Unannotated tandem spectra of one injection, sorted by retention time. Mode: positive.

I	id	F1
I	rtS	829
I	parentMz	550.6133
   m/z (Th) Abundance %
    550.611         100
    548.596          10
    548.486          10
    547.451           9
    547.370          12
    505.428           9
    410.079           9
    379.264          11
    378.252          11
    351.245          13
    343.123          10
    338.064          11
    320.799          10
    315.174          10
    295.261           9
    190.903          10
    140.103          13
    105.067          12

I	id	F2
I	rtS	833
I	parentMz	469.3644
   m/z (Th) Abundance %
    469.366         100
    467.527          14
    467.445           9
    466.521          13
    466.428          16
    427.257          10
    385.158          11
    305.174           9
    287.804           9
    287.168          64
    284.802          12
    274.829          10
    177.121          11
    176.162          12
    172.110          11
    148.923          11
    128.155          14
    104.977           9

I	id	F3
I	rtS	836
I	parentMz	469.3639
   m/z (Th) Abundance %
    469.364         100
    467.527          17
    467.422          11
    466.525          21
    460.537          11
    332.986          11
    323.035          11
    288.169          18
    287.218          10
    287.164          60
    237.784          13
    206.881          12
    188.870          10
    162.875          11
    149.035          10
    143.078          12
    116.048          14
    104.967          16

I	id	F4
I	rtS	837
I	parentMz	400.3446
   m/z (Th) Abundance %
    400.345         100
    384.324          10
    375.198           5
    361.957           5
    356.291           4
    343.181           4
    339.274           4
    329.956           4
    298.968           4
    296.847           4
    288.064           4
    284.249           5
    271.197           4
    190.894           4
    168.030           5
    153.054           4
    151.095           4
    117.961           5

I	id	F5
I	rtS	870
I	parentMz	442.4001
   m/z (Th) Abundance %
    442.401         100
    440.420           4
    427.375           4
    370.137           5
    327.220          11
    301.139           4
    246.146           5
    241.040           5
    240.235           4
    213.005           5
    190.898           5
    185.007           5
    160.030           4
    150.122           5
    145.075           6
    138.906           4
     95.083           6
     80.921           5

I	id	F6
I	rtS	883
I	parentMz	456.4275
   m/z (Th) Abundance %
    456.427         100
    454.362           9
    440.417           6
    420.239           6
    417.207           8
    374.215           6
    355.367           6
    341.076           6
    337.386           6
    321.243           6
    291.098           7
    261.118           7
    244.963           6
    219.064           6
    185.902           7
    184.898           6
    128.006           6
    115.964           6

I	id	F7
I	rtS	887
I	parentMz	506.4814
   m/z (Th) Abundance %
    506.482         100
    504.461           9
    503.448           9
    450.429           5
    435.404           7
    434.370           6
    417.092           6
    386.935           6
    371.177           8
    362.296           5
    339.218           6
    337.288           7
    327.273           6
    327.235          14
    325.219           6
    322.264           7
    204.076           7
    184.089           6

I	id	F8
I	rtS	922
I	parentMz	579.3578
   m/z (Th) Abundance %
    579.361         100
    531.231          10
    515.079           8
    508.266           8
    454.224           9
    401.142          10
    377.213           9
    373.237          12
    360.232           9
    344.233           8
    341.208           8
    334.653           9
    317.252          11
    317.012          10
    306.894           8
    241.979           8
    177.074           9
    165.151           9

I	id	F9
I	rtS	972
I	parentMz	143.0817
   m/z (Th) Abundance %
    141.137           6
    131.962          46
    121.967         100
    116.975          11
    115.058           9
    103.955          48
    101.073          13
     79.084           7

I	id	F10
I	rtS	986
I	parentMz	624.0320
   m/z (Th) Abundance %
    622.029         100
    558.015           5
    540.006          15
    477.987           7
    475.993           4

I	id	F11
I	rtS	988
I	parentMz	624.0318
   m/z (Th) Abundance %
    622.029         100
    540.005          12
    477.989           4

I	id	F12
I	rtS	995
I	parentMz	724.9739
   m/z (Th) Abundance %
    713.956          12
    711.959          15
    704.966           9
    703.955          37
    702.960          25
    701.958         100
    699.720          11
    681.953          14
    649.728          10
    649.540          11
    602.030          15
    442.936          11
    416.839           9
    394.987           9
    206.926          10
    160.096          10
    153.070          12
     68.899          11

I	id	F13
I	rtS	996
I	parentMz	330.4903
   m/z (Th) Abundance %
    282.881          20
    264.871          32
    254.886          18
    248.864          25
    247.864          17
    236.872          46
    226.892          63
    218.863          21
    208.883          48
    203.882          19
    202.874          33
    200.871          33
    190.871         100
    186.873          20
    174.907          17
    172.860          41
    146.885          24
    144.863          19

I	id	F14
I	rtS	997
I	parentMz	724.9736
   m/z (Th) Abundance %
    724.966          19
    713.946          22
    703.958          58
    702.972          13
    701.958         100
    681.953          15
    593.798          15
    582.016          20
    580.088          14
    575.940          13
    544.185          17
    421.197          13
    360.814          13
    320.889          12
    284.178          12
    241.943          13
    214.918          17
    183.957          13

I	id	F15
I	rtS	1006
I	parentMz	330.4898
   m/z (Th) Abundance %
    282.882          32
    264.872          21
    254.888          27
    246.859          32
    236.877          23
    228.893          13
    226.891          65
    209.881          18
    208.882          99
    202.870          66
    201.887          19
    200.867          48
    191.872          24
    190.872         100
    180.889          18
    174.860          13
    173.861          15
    172.861          67

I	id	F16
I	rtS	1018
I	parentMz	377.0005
   m/z (Th) Abundance %
    373.966          23
    353.177          23
    337.187          37
    335.164          65
    334.922          26
    333.163          27
    331.127          22
    314.854          25
    311.939          40
    274.931          22
    247.928          41
    229.918          42
    204.975          25
    133.973          48
    132.994          22
    131.974          25
    116.959          21
    115.958         100

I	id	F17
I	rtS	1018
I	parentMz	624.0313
   m/z (Th) Abundance %
    622.029         100
    540.004          11
    477.987           5

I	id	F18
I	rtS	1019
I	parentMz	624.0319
   m/z (Th) Abundance %
    622.029         100
    558.015           4
    540.004          11
    477.988           5

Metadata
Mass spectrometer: maXis
Study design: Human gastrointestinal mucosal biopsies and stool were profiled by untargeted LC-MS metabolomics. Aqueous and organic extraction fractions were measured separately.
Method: aqueous extract, maXis
Run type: blank
Project: Human dataset
Tags: Human, Gastrointestinal tract
